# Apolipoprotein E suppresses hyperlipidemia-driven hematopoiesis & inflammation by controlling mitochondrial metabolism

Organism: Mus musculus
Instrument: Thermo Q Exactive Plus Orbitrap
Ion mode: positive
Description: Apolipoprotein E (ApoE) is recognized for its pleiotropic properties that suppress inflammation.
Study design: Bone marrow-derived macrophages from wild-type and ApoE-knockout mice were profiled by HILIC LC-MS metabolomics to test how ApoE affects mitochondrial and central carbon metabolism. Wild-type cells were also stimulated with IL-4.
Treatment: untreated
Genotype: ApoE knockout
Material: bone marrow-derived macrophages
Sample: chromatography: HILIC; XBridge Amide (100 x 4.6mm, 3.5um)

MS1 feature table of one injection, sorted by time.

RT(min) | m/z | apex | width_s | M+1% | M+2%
0.12 | 210.1964 | 4.6e5 | 19 | 11 | -
0.12 | 159.1492 | 4.4e5 | 22 | - | -
0.12 | 115.1230 | 4.3e5 | 16 | 5 | -
0.12 | 100.1121 | 3.9e5 | 12 | - | -
0.12 | 185.1648 | 3.4e5 | 14 | 11 | -
0.12 | 183.1622 | 3.2e5 | 7 | - | -
0.12 | 74.0986 | 2.2e5 | 7 | - | -
0.12 | 74.0943 | 2.0e5 | 10 | - | -
0.12 | 182.1652 | 2.0e5 | 29 | - | -
0.12 | 143.1543 | 1.4e5 | 15 | - | -
0.12 | 212.2120 | 1.3e5 | 17 | - | -
0.12 | 87.0917 | 1.1e5 | 14 | - | -
0.12 | 169.1699 | 1.1e5 | 14 | - | -
0.12 | 168.1263 | 9.7e4 | 8 | - | -
0.12 | 185.1593 | 9.1e4 | 7 | - | -
0.12 | 366.1936 | 9.0e4 | 10 | - | -
0.12 | 74.0993 | 7.9e4 | 10 | - | -
0.12 | 171.1855 | 6.3e4 | 14 | - | -
0.12 | 311.1630 | 4.2e4 | 11 | - | -
0.12 | 114.1107 | 3.9e4 | 22 | - | -
0.15 | 238.2277 | 7.2e5 | 14 | 15 | -
0.15 | 197.2011 | 3.8e4 | 9 | - | -
0.15 | 164.9674 | 3.1e4 | 16 | - | -
0.24 | 83.0581 | 1.1e5 | 14 | - | -
0.24 | 83.0517 | 3.2e4 | 51 | - | -
0.42 | 84.0574 | 1.0e5 | 16 | - | -
0.45 | 445.2328 | 1.1e5 | 7 | - | -
0.45 | 425.1355 | 4.2e4 | 9 | - | -
0.56 | 262.9813 | 3.6e4 | 19 | - | -
0.59 | 101.0710 | 9.3e5 | 9 | - | -
0.82 | 114.0662 | 8.8e5 | 12 | - | -
0.82 | 83.0578 | 1.2e5 | 56 | - | -
0.85 | 118.0862 | 8.8e5 | 19 | - | -
1.03 | 101.0710 | 9.0e5 | 75 | - | -
1.08 | 114.0662 | 8.7e5 | 75 | - | -
1.20 | 118.0863 | 9.1e5 | 58 | - | -
1.20 | 721.5048 | 2.9e4 | 77 | 52 | -
1.29 | 105.0453 | 4.5e4 | 17 | - | -
1.29 | 244.7869 | 4.1e4 | 143 | - | -
1.29 | 79.9922 | 3.0e4 | 49 | - | -
1.35 | 83.0579 | 9.5e4 | 9 | - | -
1.64 | 230.8101 | 3.5e4 | 150 | - | -
1.67 | 228.8129 | 3.0e4 | 134 | - | -
1.72 | 83.0515 | 3.7e4 | 19 | - | -
1.87 | 83.0580 | 1.2e5 | 26 | - | -
1.87 | 358.3677 | 3.2e4 | 21 | - | -
1.93 | 346.3313 | 1.7e5 | 47 | - | -
1.93 | 186.8282 | 4.5e4 | 148 | - | -
1.93 | 246.7841 | 4.3e4 | 140 | - | -
2.02 | 125.0821 | 5.2e4 | 126 | - | -
2.02 | 262.9816 | 4.1e4 | 24 | - | -
2.04 | 302.3052 | 3.3e4 | 33 | - | -
2.13 | 274.2741 | 7.7e4 | 14 | 22 | -
2.16 | 372.3469 | 6.0e4 | 44 | - | -
2.25 | 374.3626 | 4.7e4 | 42 | - | -
2.25 | 330.3365 | 4.3e4 | 31 | - | -
2.28 | 114.0662 | 8.1e5 | 17 | - | -
2.28 | 79.0291 | 4.8e5 | 102 | - | -
2.28 | 267.0062 | 1.4e5 | 35 | - | -
2.28 | 210.0526 | 1.1e5 | 115 | - | -
2.28 | 331.0607 | 9.6e4 | 19 | - | -
2.28 | 284.9720 | 8.7e4 | 157 | - | -
2.28 | 300.9461 | 8.4e4 | 145 | - | -
2.28 | 282.9800 | 7.7e4 | 37 | - | -
2.28 | 251.0322 | 5.5e4 | 23 | - | -
2.28 | 121.9744 | 5.2e4 | 152 | - | -
2.28 | 194.0786 | 5.0e4 | 119 | - | -
2.28 | 315.0868 | 4.5e4 | 21 | - | -
2.28 | 246.2427 | 4.4e4 | 10 | - | -
2.28 | 316.9201 | 3.2e4 | 42 | - | -
2.36 | 146.0188 | 4.1e5 | 162 | - | -
2.36 | 230.2478 | 7.1e4 | 7 | - | -
2.36 | 274.2376 | 5.7e4 | 7 | - | -
2.36 | 428.1397 | 3.2e4 | 9 | - | -
2.39 | 409.1832 | 9.9e4 | 9 | - | -
2.39 | 344.2276 | 7.8e4 | 10 | - | -
2.39 | 161.9928 | 6.6e4 | 166 | - | -
2.39 | 65.0193 | 6.5e4 | 166 | - | -
2.39 | 388.2538 | 6.5e4 | 12 | - | -
2.39 | 432.2800 | 6.2e4 | 9 | - | -
2.39 | 453.2096 | 5.8e4 | 9 | - | -
2.39 | 360.9576 | 5.6e4 | 68 | - | -
2.39 | 133.0760 | 5.1e4 | 19 | - | -
2.39 | 497.2357 | 4.3e4 | 7 | - | -
2.39 | 139.0179 | 4.3e4 | 38 | - | -
2.39 | 393.2092 | 3.8e4 | 9 | - | -
2.39 | 260.2221 | 3.4e4 | 12 | - | -
2.39 | 476.3058 | 3.1e4 | 14 | - | -
2.39 | 238.0476 | 2.9e4 | 10 | - | -
2.42 | 218.9432 | 3.7e5 | 159 | - | -
2.42 | 200.9966 | 3.3e5 | 164 | - | -
2.42 | 237.9789 | 3.2e5 | 44 | 7 | -
2.42 | 281.0897 | 3.0e5 | 98 | 11 | 7
2.42 | 278.9559 | 1.6e5 | 42 | - | -
2.42 | 305.1569 | 1.1e5 | 14 | - | -
2.42 | 365.1567 | 1.1e5 | 10 | 17 | -
2.42 | 321.1308 | 9.2e4 | 14 | - | -
2.42 | 300.2014 | 8.5e4 | 14 | - | -
2.42 | 240.0655 | 8.5e4 | 30 | - | -
2.42 | 294.9292 | 8.1e4 | 44 | - | -
2.42 | 265.1160 | 7.9e4 | 73 | - | -
2.42 | 349.1829 | 5.1e4 | 12 | - | -
2.42 | 304.0611 | 4.7e4 | 58 | - | -
2.42 | 339.0173 | 4.1e4 | 26 | - | -
2.42 | 77.0710 | 3.9e4 | 169 | - | -
2.42 | 304.0079 | 3.8e4 | 33 | - | -
2.42 | 213.9344 | 3.5e4 | 58 | - | -
2.42 | 263.0315 | 3.4e4 | 32 | - | -
2.42 | 376.9319 | 3.2e4 | 35 | - | -
2.42 | 182.0257 | 3.1e4 | 51 | - | -
2.42 | 264.9757 | 3.0e4 | 40 | - | -
2.42 | 288.0872 | 2.9e4 | 133 | - | -
2.45 | 277.1048 | 1.3e5 | 19 | 18 | -
2.45 | 296.9278 | 4.0e4 | 44 | - | -
2.45 | 307.0624 | 3.0e4 | 16 | - | -
2.48 | 261.1309 | 2.0e5 | 18 | - | -
2.48 | 262.9782 | 1.1e5 | 33 | - | -
2.48 | 256.1755 | 7.0e4 | 25 | - | -
2.48 | 180.9784 | 6.4e4 | 37 | - | -
2.48 | 323.0399 | 5.3e4 | 25 | - | -
2.48 | 239.1488 | 4.4e4 | 25 | - | -
2.48 | 379.9923 | 3.0e4 | 25 | - | -
2.51 | 222.0051 | 5.5e5 | 42 | 7 | -
2.51 | 146.1652 | 2.1e5 | 25 | - | -
2.51 | 184.0455 | 5.0e4 | 26 | - | -
2.51 | 297.9908 | 3.4e4 | 25 | - | -
2.54 | 118.0863 | 9.3e5 | 44 | - | -
2.54 | 199.0012 | 9.1e5 | 166 | - | -
2.54 | 241.0495 | 2.9e5 | 44 | - | -
2.54 | 217.1046 | 2.8e5 | 21 | 8 | -
2.54 | 200.0230 | 2.0e5 | 32 | - | -
2.54 | 83.0628 | 1.1e5 | 28 | - | -
2.54 | 233.0785 | 1.0e5 | 23 | - | -
2.54 | 247.0040 | 8.8e4 | 33 | - | -
2.54 | 262.9812 | 7.7e4 | 18 | - | -
2.54 | 239.9775 | 7.4e4 | 58 | - | -
2.54 | 344.9825 | 4.6e4 | 35 | - | -
2.54 | 181.0218 | 3.1e4 | 19 | - | -
2.57 | 153.0633 | 4.7e4 | 119 | - | -
2.60 | 101.0710 | 8.7e5 | 38 | - | -
2.63 | 294.1729 | 4.1e4 | 40 | - | -
2.63 | 224.0947 | 3.2e4 | 77 | - | -
2.63 | 242.0529 | 3.0e4 | 38 | - | -
2.66 | 84.0639 | 6.1e5 | 16 | - | -
2.69 | 173.0785 | 4.3e4 | 32 | - | -
2.72 | 229.1409 | 5.7e4 | 155 | - | -
2.77 | 83.0638 | 5.0e4 | 10 | - | -
2.77 | 513.2534 | 3.8e4 | 7 | - | -
2.80 | 492.3239 | 6.5e5 | 10 | 28 | 5
2.80 | 475.2970 | 9.2e4 | 10 | - | -
2.80 | 64.0175 | 3.4e4 | 45 | - | -
2.80 | 79.9923 | 3.1e4 | 26 | - | -
2.83 | 891.2780 | 1.2e5 | 7 | 69 | -
2.83 | 83.0630 | 1.1e5 | 24 | - | -
2.83 | 817.2577 | 9.3e4 | 7 | - | -
2.83 | 658.3265 | 4.5e4 | 7 | - | -
2.83 | 81.0473 | 4.1e4 | 30 | - | -
2.86 | 850.2493 | 4.9e5 | 10 | 87 | 68
2.86 | 891.3530 | 2.5e5 | 10 | 63 | -
2.86 | 797.1605 | 1.5e5 | 10 | 78 | 64
2.86 | 871.1784 | 1.2e5 | 8 | 87 | 73
2.86 | 685.4349 | 6.1e4 | 8 | - | -
2.86 | 834.5987 | 5.6e4 | 5 | - | -
2.89 | 776.2307 | 8.5e5 | 10 | 67 | 50
2.89 | 758.2199 | 2.3e5 | 8 | 57 | 53
2.89 | 458.3150 | 2.3e5 | 8 | - | -
2.89 | 723.1420 | 2.1e5 | 8 | 50 | 45
2.89 | 701.4084 | 2.0e5 | 10 | 40 | -
2.89 | 832.2401 | 1.2e5 | 7 | - | -
2.89 | 686.1790 | 5.8e4 | 7 | - | -
2.92 | 663.4531 | 7.1e5 | 8 | 57 | -
2.92 | 885.3669 | 7.0e5 | 8 | - | -
2.92 | 72.7014 | 5.8e5 | 7 | - | -
2.92 | 659.2869 | 4.3e5 | 8 | 31 | -
2.92 | 72.8141 | 4.0e5 | 7 | - | -
2.92 | 649.1237 | 3.0e5 | 8 | 51 | 42
2.92 | 684.2018 | 2.7e5 | 8 | 62 | -
2.92 | 387.2897 | 2.6e5 | 10 | 36 | -
2.92 | 98.4862 | 2.6e5 | 3 | - | -
2.92 | 849.5041 | 2.4e5 | 7 | - | -
2.92 | 825.5062 | 2.3e5 | 8 | - | -
2.92 | 98.5996 | 2.2e5 | 7 | - | -
2.92 | 72.8129 | 2.1e5 | 7 | - | -
2.92 | 867.5138 | 2.0e5 | 10 | 72 | -
2.92 | 843.5127 | 1.9e5 | 8 | - | -
2.92 | 700.3123 | 1.6e5 | 7 | - | -
2.92 | 444.2986 | 1.5e5 | 8 | - | -
2.92 | 853.5339 | 1.4e5 | 7 | - | -
2.92 | 98.5977 | 1.4e5 | 7 | - | -
2.92 | 876.5723 | 1.3e5 | 7 | - | -
2.92 | 669.3326 | 1.3e5 | 7 | - | -
2.92 | 812.6543 | 9.7e4 | 7 | - | -
2.92 | 406.2338 | 8.9e4 | 8 | - | -
2.92 | 647.4590 | 8.6e4 | 7 | - | -
2.92 | 131.0816 | 7.9e4 | 63 | - | -
2.92 | 498.8043 | 6.4e4 | 7 | - | -
2.94 | 814.5581 | 7.2e5 | 10 | 49 | 25
2.94 | 480.1572 | 6.9e5 | 10 | 44 | -
2.94 | 385.2736 | 5.4e5 | 12 | 32 | -
2.94 | 429.2401 | 3.8e5 | 8 | - | -
2.94 | 686.3564 | 3.5e5 | 8 | - | -
2.94 | 537.5359 | 2.9e5 | 8 | - | -
2.94 | 638.3365 | 2.9e5 | 7 | - | -
2.94 | 502.3410 | 2.8e5 | 8 | - | -
2.94 | 463.1306 | 2.7e5 | 8 | - | -
2.94 | 575.1052 | 2.7e5 | 7 | 49 | 33
2.94 | 369.3516 | 2.5e5 | 12 | - | -
2.94 | 851.5199 | 2.4e5 | 7 | - | -
2.94 | 858.5261 | 2.3e5 | 10 | 57 | -
2.94 | 361.2734 | 2.2e5 | 10 | - | -
2.94 | 371.1012 | 2.2e5 | 7 | - | -
2.94 | 621.3091 | 2.0e5 | 7 | - | -
2.94 | 388.3422 | 1.9e5 | 8 | - | -
2.94 | 827.5209 | 1.5e5 | 8 | - | -
2.94 | 413.2662 | 1.5e5 | 7 | - | -
2.94 | 881.4711 | 1.1e5 | 7 | - | -
2.94 | 834.5268 | 1.0e5 | 7 | - | -
2.94 | 722.6067 | 9.0e4 | 7 | - | -
2.97 | 443.2195 | 6.2e5 | 8 | - | -
2.97 | 420.3321 | 5.9e5 | 8 | - | -
2.97 | 670.3265 | 4.3e5 | 8 | - | -
2.97 | 405.2633 | 4.1e5 | 8 | - | -
2.97 | 672.3422 | 3.4e5 | 15 | 44 | -
2.97 | 389.2688 | 3.3e5 | 7 | - | -
2.97 | 812.5425 | 3.2e5 | 10 | 66 | -
2.97 | 423.2509 | 2.8e5 | 7 | - | -
2.97 | 474.3090 | 2.7e5 | 8 | - | -
2.97 | 546.3674 | 2.3e5 | 8 | - | -
2.97 | 370.3312 | 2.1e5 | 15 | - | -
2.97 | 384.3469 | 2.1e5 | 8 | - | -
2.97 | 488.3246 | 1.6e5 | 8 | - | -
2.97 | 398.3629 | 1.3e5 | 7 | - | -
2.97 | 416.2669 | 1.3e5 | 7 | - | -
3.00 | 424.3056 | 8.7e5 | 10 | 28 | -
3.00 | 407.2790 | 8.2e5 | 8 | - | -
3.00 | 358.2952 | 7.9e5 | 10 | 20 | -
3.00 | 127.1118 | 7.7e5 | 12 | - | -
3.00 | 404.3371 | 7.3e5 | 8 | 22 | -
3.00 | 538.5198 | 6.6e5 | 8 | - | -
3.00 | 356.3158 | 6.2e5 | 8 | - | -
3.00 | 342.3002 | 5.9e5 | 8 | - | -
3.00 | 394.2593 | 5.6e5 | 8 | - | -
3.00 | 169.1587 | 5.2e5 | 13 | - | -
3.00 | 387.3107 | 4.6e5 | 8 | - | -
3.00 | 339.2891 | 4.5e5 | 20 | - | -
3.00 | 374.2899 | 3.9e5 | 12 | - | -
3.00 | 440.4095 | 3.7e5 | 7 | - | -
3.00 | 400.3050 | 3.5e5 | 15 | - | -
3.00 | 436.2695 | 3.3e5 | 7 | - | -
3.00 | 149.0234 | 3.2e5 | 15 | - | -
3.00 | 387.1572 | 2.8e5 | 7 | - | -
3.00 | 566.3020 | 2.7e5 | 8 | - | -
3.00 | 388.3049 | 2.7e5 | 8 | - | -
3.00 | 349.2009 | 2.6e5 | 8 | - | -
3.00 | 430.3890 | 2.5e5 | 7 | - | -
3.00 | 183.1745 | 2.4e5 | 17 | - | -
3.00 | 427.2459 | 2.3e5 | 7 | - | -
3.00 | 425.2666 | 2.2e5 | 7 | - | -
3.00 | 536.5038 | 2.2e5 | 7 | - | -
3.00 | 522.2510 | 2.1e5 | 7 | - | -
3.00 | 532.3512 | 1.9e5 | 7 | - | -
3.00 | 416.3008 | 1.8e5 | 7 | - | -
3.00 | 345.1846 | 1.7e5 | 13 | - | -
3.00 | 468.4413 | 1.7e5 | 7 | - | -
3.00 | 371.3156 | 1.4e5 | 10 | - | -
3.03 | 366.2274 | 8.2e5 | 8 | - | -
3.03 | 408.3081 | 8.1e5 | 7 | - | -
3.03 | 323.2943 | 7.8e5 | 7 | - | -
3.03 | 336.3262 | 7.7e5 | 8 | - | -
3.03 | 208.1697 | 7.6e5 | 7 | - | -
3.03 | 297.2426 | 7.0e5 | 10 | - | -
3.03 | 191.1431 | 6.9e5 | 7 | - | -
3.03 | 437.2065 | 6.4e5 | 8 | - | -
3.03 | 344.2795 | 6.3e5 | 10 | - | -
3.03 | 163.1482 | 5.6e5 | 8 | - | -
3.03 | 421.2335 | 5.2e5 | 8 | - | -
3.03 | 328.2845 | 5.2e5 | 8 | - | -
3.03 | 457.3038 | 5.0e5 | 7 | - | -
3.03 | 355.3683 | 4.5e5 | 7 | - | -
3.03 | 438.2848 | 4.4e5 | 8 | - | -
3.03 | 366.3730 | 3.9e5 | 7 | - | -
3.03 | 113.0961 | 3.7e5 | 15 | - | -
3.03 | 346.2586 | 3.6e5 | 17 | - | -
3.03 | 430.2432 | 3.4e5 | 10 | - | -
3.03 | 543.3437 | 3.4e5 | 7 | - | -
3.03 | 419.2825 | 3.3e5 | 7 | - | -
3.03 | 311.2577 | 3.3e5 | 10 | - | -
3.03 | 155.1431 | 3.0e5 | 17 | - | -
3.03 | 368.3159 | 2.8e5 | 8 | - | -
3.03 | 183.1380 | 2.8e5 | 18 | - | -
3.03 | 181.1587 | 2.7e5 | 7 | - | -
3.03 | 335.1985 | 2.7e5 | 7 | - | -
3.03 | 95.0856 | 2.6e5 | 7 | - | -
3.03 | 118.0652 | 2.5e5 | 17 | - | -
3.03 | 333.2057 | 2.5e5 | 7 | - | -
3.03 | 372.3105 | 2.4e5 | 12 | - | -
3.03 | 346.3316 | 2.3e5 | 13 | - | -
3.03 | 169.1223 | 2.1e5 | 33 | - | -
3.03 | 486.3457 | 2.1e5 | 8 | - | -
3.03 | 372.2740 | 2.1e5 | 10 | - | -
3.03 | 199.1933 | 2.0e5 | 7 | - | -
3.03 | 346.2950 | 1.9e5 | 7 | - | -
3.03 | 341.3049 | 1.9e5 | 7 | - | -
3.03 | 379.2472 | 1.9e5 | 7 | - | -
3.03 | 485.2893 | 1.8e5 | 7 | - | -
3.03 | 141.1275 | 1.8e5 | 10 | - | -
3.03 | 370.2947 | 1.7e5 | 7 | - | -
3.03 | 193.1588 | 1.7e5 | 7 | - | -
3.03 | 358.3317 | 1.7e5 | 7 | - | -
3.03 | 109.1012 | 1.6e5 | 7 | - | -
3.03 | 373.1989 | 1.6e5 | 7 | - | -
3.03 | 388.2696 | 1.6e5 | 7 | - | -
3.03 | 281.0901 | 1.6e5 | 7 | - | -
3.03 | 448.2545 | 1.5e5 | 8 | - | -
3.03 | 344.3159 | 1.4e5 | 10 | - | -
3.03 | 151.1482 | 1.3e5 | 12 | - | -
3.03 | 167.1432 | 1.3e5 | 12 | - | -
3.05 | 307.1670 | 9.1e5 | 8 | - | -
3.05 | 401.3410 | 8.7e5 | 8 | - | -
3.05 | 283.2269 | 8.3e5 | 12 | - | -
3.05 | 267.1722 | 8.1e5 | 8 | - | -
3.05 | 315.1228 | 7.0e5 | 8 | - | -
3.05 | 269.0996 | 6.3e5 | 10 | - | -
3.05 | 408.3683 | 5.9e5 | 13 | - | -
3.05 | 316.2481 | 5.7e5 | 17 | - | -
3.05 | 364.3418 | 4.7e5 | 8 | - | -
3.05 | 466.4100 | 4.7e5 | 8 | - | -
3.05 | 409.2808 | 4.3e5 | 8 | - | -
3.05 | 291.1932 | 4.1e5 | 8 | - | -
3.05 | 351.2165 | 3.5e5 | 10 | - | -
3.05 | 368.2433 | 3.2e5 | 7 | - | -
3.05 | 321.1828 | 3.1e5 | 7 | - | -
3.05 | 327.2642 | 3.0e5 | 7 | - | -
3.05 | 354.2849 | 2.9e5 | 15 | - | -
3.05 | 418.3161 | 2.9e5 | 10 | - | -
3.05 | 358.2581 | 2.4e5 | 8 | - | -
3.05 | 421.3174 | 2.3e5 | 8 | - | -
3.05 | 809.5624 | 2.3e5 | 8 | - | -
3.05 | 329.2684 | 2.1e5 | 7 | - | -
3.05 | 352.2694 | 2.0e5 | 8 | - | -
3.05 | 362.2901 | 1.9e5 | 10 | - | -
3.05 | 372.3469 | 1.7e5 | 18 | - | -
3.05 | 295.2634 | 1.7e5 | 7 | - | -
3.05 | 137.1326 | 1.6e5 | 13 | - | -
3.05 | 327.2892 | 1.3e5 | 12 | - | -
3.08 | 293.1515 | 7.5e5 | 8 | - | -
3.08 | 149.0598 | 7.2e5 | 8 | - | -
3.08 | 328.2482 | 6.7e5 | 10 | - | -
3.08 | 457.3499 | 4.4e5 | 7 | - | -
3.08 | 473.3240 | 4.4e5 | 8 | - | -
3.08 | 510.4363 | 4.3e5 | 8 | - | -
3.08 | 281.2474 | 3.1e5 | 8 | - | -
3.08 | 355.2826 | 3.0e5 | 8 | - | -
3.08 | 356.2788 | 3.0e5 | 10 | - | -
3.08 | 423.2737 | 2.5e5 | 10 | - | -
3.08 | 313.2483 | 1.8e5 | 7 | - | -
3.08 | 312.2533 | 1.7e5 | 8 | - | -
3.08 | 123.1168 | 1.7e5 | 35 | - | -
3.08 | 279.2319 | 1.6e5 | 7 | - | -
3.11 | 561.3759 | 8.9e5 | 8 | - | -
3.11 | 517.3501 | 8.6e5 | 7 | - | -
3.11 | 393.2647 | 8.5e5 | 10 | - | -
3.11 | 452.3944 | 8.5e5 | 8 | 29 | -
3.11 | 429.3185 | 6.8e5 | 8 | - | -
3.11 | 443.3344 | 6.6e5 | 7 | 45 | -
3.11 | 322.2588 | 6.3e5 | 8 | - | -
3.11 | 357.2397 | 5.7e5 | 7 | - | -
3.11 | 267.2318 | 5.2e5 | 7 | - | -
3.11 | 314.2324 | 5.2e5 | 10 | - | -
3.11 | 330.2638 | 5.0e5 | 15 | - | -
3.11 | 401.2667 | 4.9e5 | 7 | - | -
3.11 | 415.2814 | 4.8e5 | 7 | - | -
3.11 | 371.2556 | 4.8e5 | 8 | - | -
3.11 | 279.1359 | 4.8e5 | 8 | - | -
3.11 | 237.1850 | 4.6e5 | 12 | - | -
3.11 | 341.2669 | 4.6e5 | 8 | - | -
3.11 | 334.2949 | 4.5e5 | 8 | - | -
3.11 | 554.4623 | 4.5e5 | 7 | - | -
3.11 | 501.3763 | 4.4e5 | 7 | - | -
3.11 | 399.3082 | 4.4e5 | 7 | - | -
3.11 | 598.4888 | 4.2e5 | 7 | - | -
3.11 | 387.2720 | 4.0e5 | 7 | - | -
3.11 | 385.2931 | 4.0e5 | 8 | - | -
3.11 | 319.2840 | 3.8e5 | 8 | - | -
3.11 | 298.2377 | 3.6e5 | 10 | - | -
3.11 | 330.2272 | 3.4e5 | 10 | - | -
3.11 | 312.1806 | 3.4e5 | 7 | - | -
3.11 | 545.4022 | 3.2e5 | 7 | - | -
3.11 | 98.3202 | 3.2e5 | 8 | - | -
3.11 | 751.5104 | 3.2e5 | 7 | - | -
3.11 | 277.1775 | 3.0e5 | 7 | - | -
3.11 | 284.2222 | 2.9e5 | 12 | - | -
3.11 | 317.2320 | 2.9e5 | 12 | - | -
3.11 | 299.2581 | 2.9e5 | 8 | - | -
3.11 | 352.2483 | 2.8e5 | 7 | - | -
3.11 | 324.2541 | 2.8e5 | 12 | - | -
3.11 | 333.2996 | 2.7e5 | 7 | - | -
3.11 | 376.2338 | 2.6e5 | 22 | - | -
3.11 | 382.2224 | 2.5e5 | 8 | - | -
3.11 | 393.2514 | 2.5e5 | 8 | - | -
